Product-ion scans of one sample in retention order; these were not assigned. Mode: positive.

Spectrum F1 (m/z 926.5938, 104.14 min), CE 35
331.2059	174
415.3469	178
426.7376	207
548.4603	141
585.5012	999
705.2740	174
725.4602	174
778.5536	183
827.8481	176
909.4772	557

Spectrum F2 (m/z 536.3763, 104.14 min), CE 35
393.3246	109
394.2271	106
410.8279	54
411.7256	35
487.3924	80
488.3147	206
504.5695	103
505.1898	452
506.1824	999
519.5546	42

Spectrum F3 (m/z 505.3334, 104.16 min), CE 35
149.0829	109
269.2325	148
283.2072	72
323.2090	149
387.4293	83
389.3882	131
393.3137	167
405.3476	448
469.3587	142
487.4018	999

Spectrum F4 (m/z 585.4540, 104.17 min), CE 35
337.3948	61
461.4230	63
475.5438	189
487.5436	76
493.4935	478
501.4838	59
529.5389	61
549.6238	66
566.5085	231
567.4944	999

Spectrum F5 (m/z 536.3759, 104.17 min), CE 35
393.2084	56
394.2316	93
405.2127	29
410.7142	53
411.8036	59
487.3158	97
488.4133	151
504.3180	65
505.1168	484
506.1620	999

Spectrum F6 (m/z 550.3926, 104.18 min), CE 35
189.0954	43
269.1696	65
323.3589	71
391.2979	51
393.1927	502
405.3442	123
410.9875	102
469.4401	76
487.3676	484
505.0882	999

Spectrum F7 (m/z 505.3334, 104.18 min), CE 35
149.0747	73
270.2635	59
296.3252	72
323.2838	80
324.3621	62
394.3372	123
405.4028	68
406.3748	302
470.3498	134
488.3021	999

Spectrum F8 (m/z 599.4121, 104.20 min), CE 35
221.2217	376
299.2279	108
377.4120	117
391.3812	146
419.4506	101
431.3481	117
441.4048	89
507.4327	999
563.5069	146
581.4379	745

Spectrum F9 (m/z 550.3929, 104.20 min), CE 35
269.2688	84
297.3145	66
323.3544	89
389.2834	83
393.2672	534
405.3438	134
410.9918	90
469.4255	112
487.2827	626
505.2215	999

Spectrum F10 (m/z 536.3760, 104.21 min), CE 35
393.3998	84
394.2826	102
406.4147	79
410.3295	29
412.0549	49
470.4757	23
487.4547	53
488.3563	164
505.1563	269
506.1220	999

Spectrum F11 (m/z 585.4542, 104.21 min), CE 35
461.4151	86
475.4388	205
487.5646	63
493.4923	442
494.5240	151
511.4755	204
512.5068	67
515.4133	65
567.5087	999
568.5979	324

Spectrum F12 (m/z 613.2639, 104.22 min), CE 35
519.4505	13
534.3476	16
535.4748	127
563.3792	45
594.5944	241
595.3656	999

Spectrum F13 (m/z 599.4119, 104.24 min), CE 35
221.1536	359
299.3452	84
365.4106	84
377.3650	105
391.3800	154
431.3185	95
441.4008	82
507.3990	999
563.5143	134
581.4484	721

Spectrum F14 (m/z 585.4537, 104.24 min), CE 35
461.4731	80
475.4762	196
487.4957	79
493.4786	487
494.4874	129
501.4512	88
511.4818	221
549.5251	77
567.4984	999
568.5540	310

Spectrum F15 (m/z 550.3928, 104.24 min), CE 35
269.3304	60
297.3529	85
323.2999	56
393.2664	473
405.3470	100
411.0940	102
469.4061	78
487.3724	528
504.5599	130
505.1843	999

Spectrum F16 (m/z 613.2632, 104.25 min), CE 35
519.3022	15
534.5760	20
535.3998	120
563.4243	44
581.4081	10
594.5952	239
595.3544	999

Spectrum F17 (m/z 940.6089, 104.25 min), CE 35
307.3021	47
333.3715	28
335.2861	112
475.5021	73
493.4667	129
501.3951	25
515.3723	33
567.5151	305
585.5132	999
729.6125	28

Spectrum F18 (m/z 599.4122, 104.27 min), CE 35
209.1189	63
221.1255	256
299.2433	71
377.3765	79
391.3275	90
431.4314	61
441.3845	83
507.4070	999
563.5314	105
581.5115	593

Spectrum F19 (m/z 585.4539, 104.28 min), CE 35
461.4359	67
475.5002	181
487.4794	69
493.4944	481
494.5377	164
511.4918	199
512.5569	66
549.5971	73
567.5259	999
568.5659	363

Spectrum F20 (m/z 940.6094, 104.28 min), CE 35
307.2263	52
309.2701	27
335.3786	136
337.2161	31
353.3694	24
475.1552	45
493.5784	134
531.6821	23
567.4842	232
585.5554	999

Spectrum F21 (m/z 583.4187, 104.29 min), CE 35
221.1640	171
357.3354	48
375.3029	124
403.4460	64
414.2406	60
491.4948	194
509.4697	56
547.6047	126
564.6901	195
565.4819	999

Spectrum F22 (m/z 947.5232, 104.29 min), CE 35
331.2589	17
335.3168	18
617.6736	16
637.1206	19
669.4875	999
697.3783	246
785.4918	75
835.3478	17
865.5035	15
873.8870	16

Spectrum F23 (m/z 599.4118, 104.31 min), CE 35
209.1344	59
221.1907	211
377.2803	114
391.3668	97
441.3768	86
507.4285	964
508.4636	132
563.4996	156
581.4937	999
582.5762	324

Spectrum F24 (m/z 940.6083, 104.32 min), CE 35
307.1890	58
309.3058	47
475.4471	58
477.4205	40
493.5656	84
511.5627	33
515.5733	37
567.5366	310
585.5756	999
729.4597	32

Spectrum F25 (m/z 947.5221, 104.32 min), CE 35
312.9847	15
498.1589	12
500.9749	10
507.3015	12
639.0159	12
669.3630	999
691.5034	20
697.4371	225
785.4760	96

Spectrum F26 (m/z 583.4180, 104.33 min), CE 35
221.1112	220
301.2976	100
357.3679	69
375.3196	210
403.4965	77
491.4685	312
509.4431	97
547.5215	164
564.6084	288
565.4922	999

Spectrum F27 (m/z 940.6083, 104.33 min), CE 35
307.2888	67
335.2925	111
337.4094	50
475.5780	54
493.5828	108
511.5411	52
567.5089	217
568.5124	33
585.4779	999
586.6249	142

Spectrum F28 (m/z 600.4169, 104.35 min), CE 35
221.1222	159
359.2704	54
377.3337	106
391.4788	80
441.3994	69
507.4174	800
525.3537	56
563.5146	147
581.4428	999
582.4809	158

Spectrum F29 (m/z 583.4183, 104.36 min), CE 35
207.1964	55
221.1423	206
247.2185	70
283.3110	55
301.3320	62
375.4053	136
491.4927	334
547.5736	127
564.3884	152
565.5608	999

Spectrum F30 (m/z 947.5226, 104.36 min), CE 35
437.1673	14
566.8756	12
620.8420	11
641.4304	18
669.3221	999
669.9723	12
697.4206	307
785.5184	80
813.4171	33
916.0594	11

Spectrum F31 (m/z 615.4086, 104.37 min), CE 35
207.8866	108
221.2095	201
286.3201	501
287.2791	230
312.1774	108
524.5225	511
525.4635	264
580.4749	118
598.5118	487
599.5666	999

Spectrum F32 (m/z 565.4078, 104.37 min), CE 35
209.2090	140
221.0873	402
329.4039	141
331.2907	134
357.3994	402
385.4451	217
407.1495	225
473.4733	784
509.4476	326
547.4348	999

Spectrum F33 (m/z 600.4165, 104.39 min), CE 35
209.0731	53
221.1061	148
377.3100	82
391.3489	71
441.3364	83
507.4326	999
508.4745	53
563.4868	117
581.4699	808
582.4536	154

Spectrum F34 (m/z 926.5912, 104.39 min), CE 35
291.3580	705
388.4170	361
646.8998	396
835.7481	280
853.5828	578
867.5084	685
868.6371	999
881.3544	277
907.8583	771
909.3986	410

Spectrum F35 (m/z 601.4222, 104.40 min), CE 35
221.1275	87
222.1938	84
233.1585	53
353.3960	61
443.4435	54
508.3470	334
509.5059	870
527.3912	54
565.4843	150
583.5334	999

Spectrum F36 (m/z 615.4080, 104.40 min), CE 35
221.0786	126
286.2646	613
287.3174	234
435.2868	152
524.3550	189
525.5052	117
543.5173	96
581.6271	166
598.6847	205
599.6249	999

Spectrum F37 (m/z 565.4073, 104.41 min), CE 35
221.1017	402
265.1768	182
271.2043	205
311.3128	223
357.3611	310
385.3566	275
473.3915	886
509.4254	331
529.4723	172
547.4644	999

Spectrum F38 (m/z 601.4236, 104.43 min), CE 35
221.0238	131
222.1522	106
352.1320	77
353.3345	87
379.3205	81
508.4606	379
509.5001	999
521.3778	87
565.5501	173
583.4229	988

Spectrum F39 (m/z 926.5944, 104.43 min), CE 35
530.1790	958
567.8176	486
585.2950	999
642.3320	413
670.7868	759
791.9481	449
890.4962	413
898.6349	448
904.5629	472
908.4165	599

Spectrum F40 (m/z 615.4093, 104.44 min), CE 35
221.1540	176
233.1436	87
286.2825	284
287.3168	118
299.1723	102
377.2687	161
389.3718	132
523.4374	999
557.5586	128
597.4193	769

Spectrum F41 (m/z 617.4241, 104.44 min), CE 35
271.2360	162
286.2368	625
287.3010	157
466.4439	135
524.4625	606
525.5663	350
537.3485	120
559.6391	131
598.8301	309
599.5361	999

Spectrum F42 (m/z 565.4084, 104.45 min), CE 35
209.1162	166
221.1630	345
271.2335	118
311.3788	145
331.3591	134
357.2839	260
473.3557	798
509.4885	275
529.5689	117
547.4387	999

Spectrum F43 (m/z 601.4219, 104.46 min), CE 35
221.1427	90
222.1843	104
237.2645	60
353.3474	99
417.3461	60
508.4556	305
509.4955	779
521.4169	84
565.5189	162
583.4803	999

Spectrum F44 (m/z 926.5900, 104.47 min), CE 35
477.3328	501
551.4951	367
598.1984	719
613.9796	366
661.6811	501
721.7951	849
889.9810	281
908.7601	999

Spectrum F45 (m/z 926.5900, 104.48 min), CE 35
293.1161	338
448.0420	562
567.0772	194
717.6867	265
743.1677	265
765.9152	229
809.3408	193
827.3922	230
869.0312	293
909.3503	999

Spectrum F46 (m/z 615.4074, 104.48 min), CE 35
221.0849	177
233.1600	115
285.2404	128
286.2911	255
299.3316	96
377.3687	175
389.2740	80
523.3915	999
579.4761	120
597.3744	806

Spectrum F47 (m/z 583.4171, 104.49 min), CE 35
221.1710	201
301.2806	72
375.3760	161
403.3658	89
491.4158	388
509.4557	78
547.5126	130
565.4678	999
566.5194	240
567.4223	111

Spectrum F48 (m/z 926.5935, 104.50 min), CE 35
451.4660	464
617.9462	830
648.3735	508
649.5399	464
714.7200	999
729.1573	528
778.3051	509
867.9411	642
880.4937	598
908.9755	509

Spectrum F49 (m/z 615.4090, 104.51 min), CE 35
221.1511	115
285.2559	67
286.2135	240
377.3328	141
389.3901	87
407.2131	61
505.5250	86
523.4951	999
579.5353	93
597.4872	694

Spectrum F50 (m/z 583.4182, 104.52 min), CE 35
221.1095	200
301.2796	102
375.3185	199
491.4304	368
492.4796	76
527.5241	106
547.5746	121
565.4261	999
566.5362	349
567.4137	113

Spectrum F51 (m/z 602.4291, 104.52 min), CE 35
221.0969	117
235.1757	94
353.3809	203
378.3827	114
509.4693	367
510.5035	916
522.3976	237
544.1166	116
583.5103	367
584.4657	999

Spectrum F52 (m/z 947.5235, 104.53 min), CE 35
381.4256	11
637.5683	16
669.3613	999
670.4116	227
679.9960	11
697.4061	319
698.5325	180
785.5327	83
786.8071	11
885.8527	15

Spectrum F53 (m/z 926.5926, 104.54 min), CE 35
301.1823	247
458.3680	346
574.2725	252
586.7244	349
601.7733	428
660.8796	305
792.6255	266
866.8372	336
908.7866	999
909.7756	346

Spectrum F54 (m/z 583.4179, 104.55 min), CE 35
221.1452	205
301.2559	71
375.3467	136
491.4864	375
492.4861	99
509.5333	64
547.5968	122
565.4775	999
566.5619	336
567.5567	97

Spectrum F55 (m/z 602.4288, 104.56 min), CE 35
353.3076	169
389.7401	101
508.4377	120
509.3860	428
510.5093	559
522.2500	92
527.6635	95
566.2275	99
583.5527	429
584.4990	999

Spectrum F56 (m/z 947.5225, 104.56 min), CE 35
624.0616	17
669.3763	999
670.5200	329
697.3647	311
698.4219	79
785.4257	94
786.2468	49
863.8887	13
890.1146	22

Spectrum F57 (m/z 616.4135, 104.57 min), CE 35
221.2031	286
285.3263	98
286.3003	298
287.2709	146
377.4213	160
378.3922	132
523.4133	999
524.4737	534
597.5541	582
598.4786	488

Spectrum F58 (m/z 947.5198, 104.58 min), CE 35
566.7109	14
669.3846	999
670.4592	310
691.4885	17
697.3513	366
698.5011	66
785.7119	50
803.3176	14
815.4636	19
901.6522	14

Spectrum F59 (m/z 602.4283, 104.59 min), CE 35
206.8652	277
277.2202	343
378.2813	353
379.0703	290
451.1227	424
510.4460	588
522.5351	264
542.6143	284
583.4976	820
584.5718	999

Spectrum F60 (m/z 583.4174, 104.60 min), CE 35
447.3730	53
475.5779	136
492.2769	328
493.5527	446
511.5556	178
529.5513	63
548.4537	59
549.6351	54
566.3931	346
567.4445	999

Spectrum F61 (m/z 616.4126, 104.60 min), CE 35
221.1784	235
233.1469	87
286.1798	312
287.2554	184
377.4026	147
523.4279	999
524.5399	580
579.5925	104
597.4678	623
598.5057	486

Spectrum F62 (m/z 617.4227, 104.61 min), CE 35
222.2239	212
286.2509	229
287.2095	157
391.2440	162
454.6816	95
526.4218	255
561.8409	101
582.5433	94
599.6940	999
600.5499	930

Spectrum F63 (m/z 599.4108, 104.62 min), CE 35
209.1916	46
221.1442	138
281.2730	56
364.3060	44
377.2877	67
391.3627	52
441.3989	75
507.4466	999
563.4302	80
581.4547	472

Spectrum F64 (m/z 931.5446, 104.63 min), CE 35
405.1865	13
491.4219	60
519.4929	28
653.4614	999
681.4611	432
769.6368	89

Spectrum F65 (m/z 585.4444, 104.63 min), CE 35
221.2327	84
281.2528	98
303.2964	85
461.4525	130
475.5449	152
492.2604	467
493.4929	395
511.5118	169
566.4730	459
567.4918	999

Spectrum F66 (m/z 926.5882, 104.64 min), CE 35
569.6476	376
615.5280	400
671.5869	999
769.9048	328
813.8334	399
850.0113	283
857.6849	373
866.8163	419
884.5915	331
910.1882	634

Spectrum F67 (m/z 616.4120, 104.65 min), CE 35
221.1357	323
286.3228	275
378.3231	158
389.3383	154
523.4236	999
524.5735	550
537.5443	119
580.5589	114
597.4957	572
598.5496	886

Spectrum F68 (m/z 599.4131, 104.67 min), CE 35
221.1114	157
281.3025	47
364.3038	46
377.4205	71
391.3531	61
441.3773	74
493.3903	45
507.3951	999
563.5092	92
581.4357	553

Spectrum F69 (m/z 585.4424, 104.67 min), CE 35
303.3094	93
337.3868	104
475.5400	129
491.8126	94
492.4131	362
493.4290	390
511.5234	138
549.6171	98
566.4517	376
567.5054	999

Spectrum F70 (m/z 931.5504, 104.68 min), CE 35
347.1767	12
405.1843	21
491.4325	57
519.5174	20
653.4373	999
681.4893	421
769.5905	89

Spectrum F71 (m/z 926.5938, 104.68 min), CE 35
370.1164	587
426.8402	589
461.2895	632
481.9308	555
572.3248	456
667.4018	999
710.5903	545
730.4341	507
865.9904	815
909.9534	543

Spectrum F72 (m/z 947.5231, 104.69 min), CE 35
667.7653	38
669.3412	395
670.3997	999
671.4813	218
697.4160	86
698.3953	129
699.4872	65
786.4538	118
899.8298	44
905.7729	40

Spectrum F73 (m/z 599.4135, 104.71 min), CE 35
221.1733	139
233.2127	45
281.3141	60
377.3308	55
391.4587	55
441.4089	73
507.4310	999
563.5228	87
580.8532	63
581.4904	482

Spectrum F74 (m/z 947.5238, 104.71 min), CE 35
566.9501	25
636.5534	22
665.8105	20
669.3616	999
697.4425	408
785.2779	51
795.9202	23
885.9865	21
888.9320	40
929.7715	20

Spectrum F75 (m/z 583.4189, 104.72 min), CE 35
167.0778	303
221.1838	230
403.3392	194
427.3460	128
445.2426	226
490.9308	150
491.5844	315
547.5873	267
565.0667	999
565.7599	837

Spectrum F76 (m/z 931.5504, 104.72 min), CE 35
347.1699	12
405.2935	23
491.5006	58
519.4170	29
653.4225	999
654.1586	11
681.4795	451
769.5390	89

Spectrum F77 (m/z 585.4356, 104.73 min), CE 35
337.2437	114
353.9896	119
461.3869	107
475.5424	166
492.3345	303
493.4315	556
511.3466	186
529.5290	89
566.6267	337
567.4902	999

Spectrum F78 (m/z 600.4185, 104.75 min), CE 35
221.1030	196
352.3215	87
377.3413	88
391.3247	90
441.4700	72
507.3915	999
508.4261	325
563.4309	95
581.4641	652
582.4515	373

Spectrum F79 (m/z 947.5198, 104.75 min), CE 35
387.4100	26
408.3587	29
669.4514	999
697.3741	395
713.3231	32
727.1174	25
732.7562	24
785.6584	168
818.1705	20
929.4249	59

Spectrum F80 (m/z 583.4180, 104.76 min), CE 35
167.0544	129
221.1529	152
375.3977	131
409.4606	78
461.4928	65
491.4146	183
515.3410	105
546.9404	115
564.6069	192
565.5530	999

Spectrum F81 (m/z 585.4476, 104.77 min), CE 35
281.2487	81
337.3234	115
461.4302	109
475.4855	140
487.4674	78
492.3615	274
493.5709	371
511.6235	179
566.4147	279
567.4764	999

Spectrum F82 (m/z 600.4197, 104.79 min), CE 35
209.1203	86
221.1469	234
352.3207	108
377.4028	95
391.3697	87
507.3636	999
508.4782	384
520.4683	89
581.5174	617
582.4689	373

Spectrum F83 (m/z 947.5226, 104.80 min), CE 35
669.3967	999
697.4460	237
731.6248	16
754.1171	26
785.5334	40
839.1642	29
843.7744	22
888.2283	49
929.7973	15
930.6740	15

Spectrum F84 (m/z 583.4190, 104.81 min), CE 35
166.9501	117
191.1593	115
259.1209	126
337.2108	138
403.1740	170
491.4305	298
509.3461	116
547.3950	198
564.7779	482
565.5713	999

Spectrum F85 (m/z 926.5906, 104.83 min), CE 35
595.8256	346
659.5466	747
669.8087	375
692.9520	487
779.2547	578
814.6314	458
822.9247	347
868.8035	317
881.4163	375
908.6778	999

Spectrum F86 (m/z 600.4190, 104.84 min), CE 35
221.1871	257
352.2004	142
391.3948	124
441.2546	132
507.4260	999
508.4938	470
520.4853	188
563.6117	105
581.4706	686
582.5134	549

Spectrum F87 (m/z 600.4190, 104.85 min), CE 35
221.2077	302
222.1442	98
352.2775	214
353.2197	150
507.4648	102
508.4540	238
509.4432	409
521.0311	112
582.6420	405
583.5748	999

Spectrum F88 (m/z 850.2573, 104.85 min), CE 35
381.2030	288
519.4916	397
636.3651	243
721.5345	242
789.8103	242
792.6995	230
813.5829	391
814.8879	208
832.2467	999
833.2015	412

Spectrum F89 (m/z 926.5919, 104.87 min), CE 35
257.1631	546
441.2062	624
585.7422	750
601.6207	668
631.6948	712
670.5535	999
739.1161	665
764.9623	667
791.9633	960
908.8930	549

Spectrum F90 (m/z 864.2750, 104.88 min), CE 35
281.0870	383
325.0395	221
341.1176	431
355.1055	999
371.0598	345
429.1588	130
444.9656	501
502.9897	240
814.5651	179
845.2946	226

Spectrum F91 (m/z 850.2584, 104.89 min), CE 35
511.4440	248
533.7500	248
538.6022	457
714.9079	211
752.5275	383
782.6539	322
803.6379	297
817.4114	223
831.7430	999
832.6589	444

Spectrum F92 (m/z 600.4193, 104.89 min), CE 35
221.1822	257
238.1748	153
352.3763	246
378.2359	155
450.2993	214
508.5065	548
509.4072	422
521.4633	295
582.6717	736
583.5108	999

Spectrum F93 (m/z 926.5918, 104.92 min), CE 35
364.1824	599
417.0899	637
671.7219	799
697.8542	469
779.9593	601
791.3176	566
792.8355	450
846.9685	534
849.7534	534
867.7526	999

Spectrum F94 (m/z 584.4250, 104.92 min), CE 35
207.1212	180
209.2096	147
275.2702	133
277.2319	155
354.3514	395
445.3730	155
474.4246	145
492.4585	999
565.4870	569
566.4310	463

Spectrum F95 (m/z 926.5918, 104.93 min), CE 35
473.3502	159
585.5113	318
671.4583	127
792.8234	127
843.1502	127
865.8614	190
867.6443	168
897.6606	119
909.2303	999
910.2069	411

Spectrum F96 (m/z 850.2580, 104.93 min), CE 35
555.2406	295
571.3220	282
635.4399	206
636.2096	179
703.6993	218
800.4958	233
814.8813	434
821.6996	294
831.7760	999
832.6366	633

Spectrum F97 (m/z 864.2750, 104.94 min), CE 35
267.0857	371
281.0298	449
325.1737	185
341.1415	253
355.1032	999
370.9612	392
429.0432	166
445.0480	263
503.0720	174
814.5555	146

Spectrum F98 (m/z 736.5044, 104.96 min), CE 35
305.3344	58
307.3237	138
310.9276	50
539.4727	178
557.5475	999
583.5272	53
601.5917	99
699.6398	77
717.6384	511
718.6008	115

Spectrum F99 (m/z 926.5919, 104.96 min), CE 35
369.2651	355
486.8348	290
611.6178	332
633.6456	247
738.5217	614
756.0552	332
791.3009	260
866.1315	450
880.8962	379
909.1030	999

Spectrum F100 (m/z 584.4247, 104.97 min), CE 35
209.0962	118
321.3312	112
336.3049	99
354.3094	296
446.3872	92
474.3984	105
492.1783	999
547.5734	106
565.4677	428
566.5200	397

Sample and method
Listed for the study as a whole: Petroselinum crispum, blank sample
MS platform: LTQ-FT (Thermo Fisher Scientific)
Sample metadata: tissue: shoot; treatment: cultivation shelf grown, 15N labeled; organism: Petroselinum crispum; cultivar: Paramount
Dataset: LC-MS analysis of parsley
Repository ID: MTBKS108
